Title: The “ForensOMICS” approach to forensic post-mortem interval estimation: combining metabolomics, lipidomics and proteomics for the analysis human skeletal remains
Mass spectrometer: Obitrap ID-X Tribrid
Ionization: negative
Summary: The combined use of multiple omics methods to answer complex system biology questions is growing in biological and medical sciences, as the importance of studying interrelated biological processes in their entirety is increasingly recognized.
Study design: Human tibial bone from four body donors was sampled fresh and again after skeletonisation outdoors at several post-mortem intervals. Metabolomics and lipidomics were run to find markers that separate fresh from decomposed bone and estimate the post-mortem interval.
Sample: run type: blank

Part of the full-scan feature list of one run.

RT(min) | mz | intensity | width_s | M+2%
9.52 | 1077.835 | 2.8e4 | 8 | -
9.52 | 922.590 | 2.6e4 | 2 | -
9.52 | 723.553 | 2.4e4 | 12 | -
9.52 | 599.327 | 2.4e4 | 28 | -
9.52 | 857.555 | 2.2e4 | 4 | -
9.52 | 469.127 | 2.1e4 | 3 | -
9.52 | 783.573 | 2.1e4 | 7 | -
9.53 | 624.862 | 2.4e4 | 2 | -
9.53 | 863.578 | 2.3e4 | 7 | -
9.53 | 899.548 | 2.2e4 | 2 | -
9.54 | 850.815 | 2.9e4 | 8 | -
9.54 | 696.781 | 2.5e4 | 16 | -
9.54 | 424.832 | 2.3e4 | 15 | -
9.54 | 896.581 | 2.1e4 | 7 | -
9.54 | 589.899 | 2.8e4 | 10 | -
9.54 | 797.398 | 2.4e4 | 13 | -
9.54 | 489.342 | 2.0e4 | 6 | -
9.55 | 518.300 | 3.2e4 | 10 | -
9.55 | 447.217 | 2.1e4 | 7 | -
9.55 | 698.796 | 2.9e4 | 2 | -
9.55 | 561.302 | 2.5e4 | 5 | -
9.55 | 941.594 | 2.5e4 | 14 | -
9.55 | 1120.885 | 2.4e4 | 7 | -
9.55 | 632.347 | 2.4e4 | 2 | -
9.55 | 908.551 | 2.2e4 | 2 | -
9.55 | 527.870 | 2.3e4 | 4 | -
9.55 | 678.362 | 2.3e4 | 2 | -
9.56 | 998.686 | 3.1e4 | 7 | -
9.56 | 857.555 | 3.0e4 | 2 | -
9.56 | 767.576 | 2.9e4 | 7 | -
9.56 | 576.861 | 2.8e4 | 7 | -
9.56 | 993.635 | 2.6e4 | 9 | -
9.56 | 823.447 | 2.3e4 | 13 | -
9.56 | 1086.746 | 2.9e4 | 12 | -
9.56 | 811.494 | 2.6e4 | 7 | -
9.56 | 634.345 | 2.0e4 | 4 | -
9.56 | 380.861 | 2.0e4 | 5 | -
9.57 | 1034.677 | 2.6e4 | 7 | -
9.57 | 662.830 | 2.6e4 | 7 | -
9.57 | 1033.684 | 2.3e4 | 3 | -
9.57 | 651.368 | 2.0e4 | 4 | -
9.57 | 512.176 | 2.1e4 | 2 | -
9.57 | 846.632 | 2.0e4 | 1 | -
9.57 | 863.579 | 2.0e4 | 4 | -
9.58 | 398.885 | 2.0e4 | 25 | -
9.58 | 1002.652 | 2.1e4 | 9 | -
9.58 | 634.888 | 2.4e4 | 20 | -
9.59 | 642.835 | 2.2e4 | 5 | -
9.59 | 469.127 | 2.1e4 | 9 | -
9.60 | 823.447 | 2.3e4 | 2 | -
9.60 | 784.826 | 2.1e4 | 4 | -
9.61 | 489.285 | 3.3e4 | 10 | -
9.61 | 811.495 | 3.0e4 | 1 | -
9.61 | 1046.700 | 2.4e4 | 1 | -
9.61 | 980.590 | 2.4e4 | 7 | -
9.61 | 685.340 | 2.1e4 | 3 | -
9.61 | 637.322 | 2.4e4 | 45 | -
9.62 | 601.376 | 2.1e4 | 23 | -
9.63 | 537.898 | 3.0e4 | 14 | -
9.63 | 501.145 | 2.5e4 | 9 | -
9.63 | 760.613 | 2.3e4 | 10 | -
9.63 | 527.869 | 2.3e4 | 6 | -
9.63 | 832.526 | 2.2e4 | 3 | -
9.63 | 859.687 | 3.1e4 | 4 | -
9.64 | 494.151 | 2.4e4 | 18 | -
9.64 | 377.243 | 2.9e4 | 3 | -
9.64 | 850.815 | 2.3e4 | 7 | -
9.64 | 383.145 | 2.1e4 | 7 | -
9.64 | 859.580 | 2.8e4 | 8 | -
9.64 | 561.345 | 2.7e4 | 15 | -
9.64 | 840.787 | 2.6e4 | 2 | -
9.64 | 443.895 | 2.2e4 | 7 | -
9.65 | 997.683 | 2.8e4 | 8 | -
9.66 | 990.794 | 2.1e4 | 3 | -
9.66 | 1091.843 | 2.4e4 | 11 | -
9.66 | 823.447 | 2.3e4 | 8 | -
9.66 | 511.883 | 2.3e4 | 7 | -
9.67 | 1078.839 | 2.8e4 | 5 | -
9.67 | 454.847 | 2.8e4 | 6 | -
9.67 | 922.591 | 2.5e4 | 5 | -
9.67 | 790.477 | 2.3e4 | 11 | -
9.67 | 1049.797 | 2.3e4 | 4 | -
9.67 | 844.412 | 2.2e4 | 1 | -
9.67 | 583.213 | 2.1e4 | 7 | -
9.67 | 846.633 | 2.1e4 | 5 | -
9.67 | 896.581 | 2.5e4 | 7 | -
9.68 | 1035.676 | 3.0e4 | 1 | -
9.68 | 1046.702 | 2.4e4 | 5 | -
9.69 | 783.572 | 2.5e4 | 13 | -
9.69 | 642.835 | 2.4e4 | 3 | -
9.69 | 477.156 | 2.4e4 | 5 | -
9.69 | 797.398 | 2.2e4 | 9 | -
9.69 | 487.305 | 2.0e4 | 3 | -
9.69 | 440.886 | 2.8e4 | 9 | -
9.69 | 998.600 | 2.6e4 | 2 | -
9.69 | 848.670 | 2.5e4 | 9 | -
9.69 | 794.554 | 2.2e4 | 9 | -
9.69 | 934.576 | 2.5e4 | 13 | -
9.70 | 813.511 | 2.2e4 | 3 | -
9.71 | 630.809 | 2.4e4 | 20 | -
9.71 | 879.553 | 3.5e4 | 14 | -
9.71 | 932.615 | 3.3e4 | 5 | -
9.71 | 413.266 | 2.1e4 | 14 | -
9.72 | 857.555 | 3.1e4 | 10 | -
9.72 | 605.334 | 2.2e4 | 6 | -
9.72 | 438.872 | 2.2e4 | 3 | -
9.72 | 523.235 | 2.5e4 | 12 | -
9.72 | 644.848 | 2.1e4 | 20 | -
9.73 | 774.797 | 2.5e4 | 22 | -
9.73 | 913.679 | 2.1e4 | 2 | -
9.74 | 703.444 | 2.1e4 | 6 | -
9.74 | 859.579 | 2.5e4 | 4 | -
9.74 | 397.087 | 2.1e4 | 6 | -
9.74 | 536.197 | 3.2e4 | 18 | -
9.74 | 853.606 | 3.1e4 | 11 | -
9.74 | 767.575 | 3.0e4 | 9 | -
9.74 | 981.674 | 3.0e4 | 3 | -
9.74 | 473.253 | 2.7e4 | 13 | -
9.74 | 980.759 | 2.7e4 | 2 | -
9.74 | 685.340 | 2.4e4 | 13 | -
9.75 | 850.815 | 2.4e4 | 15 | -
9.75 | 831.652 | 2.5e4 | 5 | -
9.75 | 896.581 | 2.1e4 | 3 | -
9.75 | 377.248 | 2.5e4 | 3 | -
9.75 | 730.817 | 2.2e4 | 10 | -
9.76 | 377.243 | 3.4e4 | 5 | -
9.76 | 1023.634 | 2.4e4 | 6 | -
9.76 | 583.213 | 2.2e4 | 2 | -
9.77 | 1086.745 | 2.4e4 | 6 | -
9.77 | 941.593 | 3.0e4 | 1 | -
9.77 | 696.781 | 2.2e4 | 6 | -
9.77 | 981.590 | 2.0e4 | 2 | -
9.78 | 839.614 | 2.2e4 | 7 | -
9.78 | 1022.638 | 3.3e4 | 7 | -
9.78 | 594.840 | 2.9e4 | 7 | -
9.78 | 723.407 | 2.0e4 | 3 | -
9.79 | 1035.678 | 3.3e4 | 6 | -
9.79 | 394.889 | 3.1e4 | 6 | -
9.79 | 993.635 | 2.7e4 | 12 | -
9.79 | 766.782 | 2.3e4 | 4 | -
9.79 | 420.897 | 2.3e4 | 7 | -
9.79 | 929.593 | 2.2e4 | 4 | -
9.80 | 561.303 | 2.2e4 | 11 | -
9.80 | 842.564 | 3.8e4 | 5 | -
9.80 | 377.243 | 3.2e4 | 7 | -
9.80 | 469.127 | 2.3e4 | 15 | -
9.81 | 913.680 | 2.5e4 | 6 | -
9.81 | 1002.651 | 2.5e4 | 8 | -
9.81 | 420.897 | 2.2e4 | 6 | -
9.81 | 590.822 | 2.0e4 | 4 | -
9.81 | 600.851 | 2.8e4 | 82 | -
9.81 | 1092.847 | 2.4e4 | 4 | -
9.81 | 1122.692 | 2.1e4 | 1 | -
9.82 | 776.811 | 2.8e4 | 14 | -
9.82 | 1033.630 | 2.2e4 | 2 | -
9.83 | 964.632 | 3.7e4 | 4 | -
9.83 | 720.569 | 3.6e4 | 8 | -
9.83 | 749.493 | 3.2e4 | 6 | -
9.83 | 459.882 | 2.5e4 | 8 | -
9.83 | 980.590 | 2.3e4 | 8 | -
9.83 | 846.633 | 2.3e4 | 6 | -
9.83 | 1049.797 | 2.1e4 | 7 | -
9.83 | 999.686 | 2.3e4 | 5 | -
9.84 | 530.865 | 2.4e4 | 10 | -
9.84 | 1033.685 | 2.6e4 | 2 | -
9.84 | 598.852 | 2.2e4 | 11 | -
9.84 | 692.616 | 2.1e4 | 3 | -
9.84 | 645.527 | 2.4e4 | 2 | -
9.85 | 980.760 | 2.5e4 | 7 | -
9.85 | 462.877 | 2.3e4 | 21 | -
9.85 | 748.430 | 2.3e4 | 25 | -
9.85 | 864.580 | 2.1e4 | 2 | -
9.86 | 391.895 | 2.5e4 | 11 | -
9.86 | 904.569 | 2.3e4 | 2 | -
9.87 | 1091.845 | 2.7e4 | 4 | -
9.87 | 942.597 | 2.2e4 | 15 | -
9.87 | 703.444 | 2.2e4 | 5 | -
9.87 | 536.279 | 2.2e4 | 2 | -
9.88 | 666.602 | 2.3e4 | 3 | -
9.89 | 758.462 | 2.9e4 | 26 | -
9.89 | 473.254 | 2.8e4 | 3 | -
9.89 | 710.363 | 2.2e4 | 5 | -
9.90 | 825.622 | 2.1e4 | 1 | -
9.90 | 839.613 | 2.4e4 | 4 | -
9.90 | 899.547 | 2.1e4 | 2 | -
9.90 | 831.650 | 2.9e4 | 2 | -
9.90 | 762.770 | 2.6e4 | 4 | -
9.90 | 1049.798 | 2.5e4 | 4 | -
9.90 | 964.631 | 2.4e4 | 5 | -
9.91 | 1087.748 | 2.4e4 | 21 | -
9.91 | 748.431 | 2.4e4 | 4 | -
9.92 | 447.217 | 2.1e4 | 2 | -
9.92 | 1026.689 | 3.0e4 | 4 | -
9.92 | 828.512 | 2.6e4 | 19 | -
9.92 | 1091.845 | 2.5e4 | 2 | -
9.92 | 564.819 | 2.3e4 | 3 | -
9.93 | 523.235 | 2.7e4 | 5 | -
9.93 | 708.525 | 2.2e4 | 12 | -
9.93 | 518.300 | 2.6e4 | 10 | -
9.93 | 929.594 | 2.1e4 | 2 | -
9.93 | 849.630 | 2.7e4 | 3 | -
9.93 | 896.582 | 2.6e4 | 14 | -
9.94 | 766.783 | 2.3e4 | 5 | -
9.94 | 946.614 | 2.9e4 | 2 | -
9.95 | 438.872 | 2.8e4 | 21 | -
9.95 | 698.796 | 2.5e4 | 18 | -
9.95 | 905.605 | 2.2e4 | 2 | -
9.95 | 417.285 | 2.1e4 | 3 | -
9.95 | 942.597 | 2.8e4 | 6 | -
9.95 | 1022.638 | 2.4e4 | 8 | -
9.96 | 745.431 | 3.9e4 | 26 | -
9.96 | 662.828 | 2.4e4 | 18 | -
9.96 | 624.862 | 2.4e4 | 3 | -
9.96 | 735.543 | 4.0e4 | 7 | -
9.96 | 377.243 | 3.2e4 | 14 | -
9.96 | 841.472 | 2.6e4 | 9 | -
9.96 | 965.632 | 2.6e4 | 7 | -
9.96 | 676.393 | 2.5e4 | 21 | -
9.96 | 494.150 | 2.3e4 | 13 | -
9.96 | 764.768 | 2.3e4 | 5 | -
9.97 | 922.590 | 2.6e4 | 4 | -
9.97 | 899.548 | 2.7e4 | 9 | -
9.98 | 999.687 | 2.4e4 | 3 | -
9.98 | 761.614 | 2.0e4 | 5 | -
9.98 | 762.770 | 2.1e4 | 2 | -
9.98 | 783.573 | 3.5e4 | 7 | -
9.98 | 1087.748 | 3.2e4 | 5 | -
9.98 | 733.438 | 2.6e4 | 3 | -
9.99 | 774.798 | 2.6e4 | 12 | -
9.99 | 958.646 | 2.3e4 | 18 | -
9.99 | 426.846 | 2.2e4 | 24 | -
9.99 | 1121.883 | 2.2e4 | 2 | -
9.99 | 1040.647 | 2.2e4 | 3 | -
9.99 | 980.590 | 3.1e4 | 7 | -
9.99 | 982.676 | 2.9e4 | 4 | -
9.99 | 735.584 | 2.1e4 | 2 | -
9.99 | 934.576 | 2.6e4 | 8 | -
9.99 | 413.266 | 2.4e4 | 6 | -
9.99 | 390.890 | 2.3e4 | 14 | -
10.00 | 642.836 | 2.3e4 | 4 | -
10.00 | 831.653 | 2.5e4 | 5 | -
10.00 | 901.636 | 2.5e4 | 5 | -
10.01 | 397.087 | 2.0e4 | 6 | -
10.01 | 352.910 | 2.2e4 | 13 | -
10.01 | 993.635 | 2.7e4 | 19 | -
10.02 | 604.869 | 3.0e4 | 7 | -
10.02 | 1035.677 | 2.6e4 | 9 | -
10.02 | 904.569 | 2.5e4 | 1 | -
10.02 | 1050.800 | 2.3e4 | 8 | -
10.02 | 1003.655 | 2.1e4 | 2 | -
10.02 | 1023.637 | 2.7e4 | 5 | -
10.02 | 950.592 | 2.2e4 | 6 | -
10.02 | 989.697 | 2.1e4 | 5 | -
10.02 | 971.641 | 2.1e4 | 2 | -
10.03 | 599.327 | 2.2e4 | 7 | -
10.03 | 564.818 | 2.2e4 | 7 | -
10.03 | 383.145 | 2.2e4 | 3 | -
10.03 | 632.347 | 2.0e4 | 4 | -
10.04 | 891.527 | 2.4e4 | 8 | -
10.04 | 595.857 | 2.2e4 | 7 | -
10.04 | 799.504 | 3.5e4 | 7 | -
10.04 | 359.261 | 2.5e4 | 6 | -
10.05 | 642.835 | 2.3e4 | 2 | -
10.05 | 583.213 | 2.3e4 | 6 | -
10.05 | 949.590 | 2.2e4 | 2 | -
10.05 | 352.910 | 2.1e4 | 2 | -
10.05 | 703.444 | 2.4e4 | 12 | -
10.05 | 839.541 | 2.4e4 | 4 | -
10.05 | 1051.796 | 2.3e4 | 2 | -
10.05 | 459.882 | 2.2e4 | 9 | -
10.05 | 644.847 | 2.0e4 | 3 | -
10.06 | 839.613 | 2.6e4 | 5 | -
10.06 | 760.614 | 2.8e4 | 2 | -
10.06 | 958.715 | 2.2e4 | 2 | -
10.07 | 999.688 | 2.3e4 | 3 | -
10.07 | 685.340 | 2.2e4 | 10 | -
10.07 | 832.654 | 2.1e4 | 11 | -
10.07 | 1055.776 | 2.1e4 | 4 | -
10.07 | 730.817 | 2.3e4 | 4 | -
10.07 | 752.502 | 2.1e4 | 7 | -
10.08 | 1191.923 | 3.3e4 | 3 | -
10.08 | 821.532 | 3.1e4 | 12 | -
10.08 | 1093.845 | 2.8e4 | 8 | -
10.08 | 662.828 | 2.4e4 | 3 | -
10.08 | 923.599 | 2.3e4 | 4 | -
10.09 | 799.427 | 3.1e4 | 2 | -
10.09 | 1079.840 | 2.4e4 | 8 | -
10.09 | 901.636 | 2.4e4 | 19 | -
10.09 | 989.697 | 2.3e4 | 4 | -
10.09 | 536.280 | 2.1e4 | 2 | -
10.10 | 668.838 | 2.1e4 | 4 | -
10.10 | 1035.678 | 2.1e4 | 4 | -
10.10 | 940.630 | 2.9e4 | 9 | -
10.10 | 698.796 | 2.2e4 | 5 | -
10.11 | 748.431 | 2.8e4 | 6 | -
10.11 | 473.253 | 2.7e4 | 14 | -
10.11 | 527.870 | 2.5e4 | 14 | -
10.11 | 390.890 | 2.2e4 | 7 | -
10.12 | 716.839 | 3.0e4 | 13 | -
10.12 | 508.874 | 2.6e4 | 30 | -
10.12 | 618.766 | 2.1e4 | 1 | -
10.12 | 527.288 | 2.9e4 | 32 | -
10.12 | 850.816 | 2.7e4 | 9 | -
10.13 | 424.832 | 2.7e4 | 48 | -
10.13 | 1121.886 | 2.3e4 | 2 | -
10.13 | 398.885 | 2.3e4 | 6 | -
10.13 | 900.629 | 2.0e4 | 2 | -
10.13 | 530.865 | 2.6e4 | 18 | -
10.13 | 1036.672 | 2.5e4 | 9 | -
10.13 | 971.639 | 2.5e4 | 8 | -
10.13 | 709.535 | 2.4e4 | 3 | -
10.13 | 662.829 | 2.4e4 | 2 | -
10.13 | 454.848 | 2.2e4 | 12 | -
10.14 | 1023.637 | 3.3e4 | 4 | -
10.14 | 1055.775 | 3.1e4 | 16 | -
10.14 | 905.602 | 3.0e4 | 5 | -
10.14 | 982.677 | 2.1e4 | 3 | -
10.14 | 564.818 | 2.1e4 | 1 | -
10.14 | 625.260 | 2.1e4 | 5 | -
10.14 | 710.823 | 2.1e4 | 5 | -
10.14 | 825.621 | 2.0e4 | 9 | -
10.15 | 632.806 | 2.1e4 | 4 | -
10.15 | 823.447 | 2.4e4 | 16 | -
10.15 | 1022.637 | 3.1e4 | 12 | -
10.15 | 556.874 | 2.5e4 | 7 | -
10.15 | 446.262 | 2.5e4 | 18 | -
10.15 | 958.716 | 2.3e4 | 5 | -
10.15 | 965.632 | 2.1e4 | 4 | -
10.16 | 787.478 | 2.4e4 | 4 | -
10.16 | 700.793 | 2.4e4 | 7 | -
10.16 | 523.236 | 2.0e4 | 2 | -
10.16 | 879.553 | 3.3e4 | 4 | -
10.17 | 925.644 | 2.2e4 | 2 | -
10.17 | 981.590 | 2.1e4 | 2 | -
10.17 | 413.265 | 2.3e4 | 14 | -
10.17 | 1121.689 | 2.2e4 | 5 | -
10.17 | 697.409 | 2.0e4 | 1 | -
10.18 | 904.568 | 2.6e4 | 4 | -
10.18 | 858.574 | 3.0e4 | 4 | -
10.18 | 746.433 | 2.3e4 | 5 | -
10.18 | 762.770 | 2.2e4 | 5 | -
10.19 | 946.613 | 2.8e4 | 2 | -
10.19 | 459.882 | 2.4e4 | 10 | -
10.19 | 501.145 | 2.1e4 | 5 | -
10.19 | 819.579 | 2.1e4 | 2 | -
10.19 | 980.590 | 2.4e4 | 1 | -
10.19 | 488.886 | 2.2e4 | 10 | -
10.19 | 842.545 | 3.1e4 | 1 | -
10.19 | 1027.687 | 2.4e4 | 4 | -
10.19 | 1121.884 | 2.4e4 | 1 | -
10.19 | 1056.777 | 2.3e4 | 8 | -
10.19 | 1032.625 | 2.3e4 | 3 | -
10.19 | 709.534 | 2.2e4 | 8 | -
10.20 | 723.553 | 2.8e4 | 40 | -
10.20 | 749.493 | 2.5e4 | 10 | -
10.20 | 818.598 | 2.2e4 | 2 | -
10.20 | 362.968 | 2.2e4 | 2 | -
10.20 | 999.687 | 2.6e4 | 11 | -
10.21 | 462.877 | 2.1e4 | 21 | -
10.21 | 942.596 | 2.8e4 | 7 | -
10.21 | 438.287 | 2.3e4 | 1 | -
10.21 | 599.327 | 2.1e4 | 3 | -
10.21 | 804.585 | 2.0e4 | 6 | -
10.22 | 561.346 | 2.7e4 | 10 | -
10.22 | 799.427 | 2.4e4 | 15 | -
10.22 | 1192.924 | 2.3e4 | 4 | -
10.22 | 377.243 | 3.3e4 | 4 | -
10.22 | 885.600 | 2.1e4 | 5 | -
10.22 | 522.835 | 2.7e4 | 34 | -
10.23 | 980.761 | 3.6e4 | 10 | -
10.23 | 859.589 | 3.0e4 | 2 | -
10.23 | 849.630 | 2.9e4 | 11 | -
10.23 | 913.680 | 2.5e4 | 15 | -
10.23 | 537.898 | 2.5e4 | 6 | -
10.23 | 1040.647 | 2.4e4 | 17 | -
10.23 | 518.300 | 2.3e4 | 7 | -
10.23 | 473.253 | 2.3e4 | 2 | -
10.23 | 1000.690 | 2.2e4 | 1 | -
10.23 | 601.376 | 2.0e4 | 2 | -
10.23 | 550.777 | 2.0e4 | 5 | -
10.23 | 923.710 | 2.9e4 | 9 | -
10.23 | 359.261 | 2.8e4 | 7 | -
10.24 | 566.901 | 2.8e4 | 10 | -
10.24 | 935.575 | 2.4e4 | 2 | -
10.24 | 1023.636 | 3.0e4 | 1 | -
10.24 | 536.280 | 2.0e4 | 3 | -
10.24 | 1036.673 | 2.4e4 | 3 | -
10.25 | 951.588 | 2.2e4 | 3 | -
10.25 | 712.835 | 2.2e4 | 1 | -
10.25 | 841.472 | 2.1e4 | 2 | -
10.25 | 929.594 | 2.6e4 | 3 | -
10.25 | 800.591 | 2.4e4 | 9 | -
10.25 | 733.438 | 2.1e4 | 6 | -
10.26 | 1105.667 | 2.2e4 | 2 | -
10.26 | 774.797 | 2.2e4 | 5 | -
10.26 | 714.415 | 2.1e4 | 3 | -
10.26 | 526.851 | 2.5e4 | 36 | -
10.26 | 899.628 | 2.1e4 | 4 | -
10.27 | 775.485 | 2.4e4 | 3 | -
10.27 | 496.831 | 2.3e4 | 6 | -
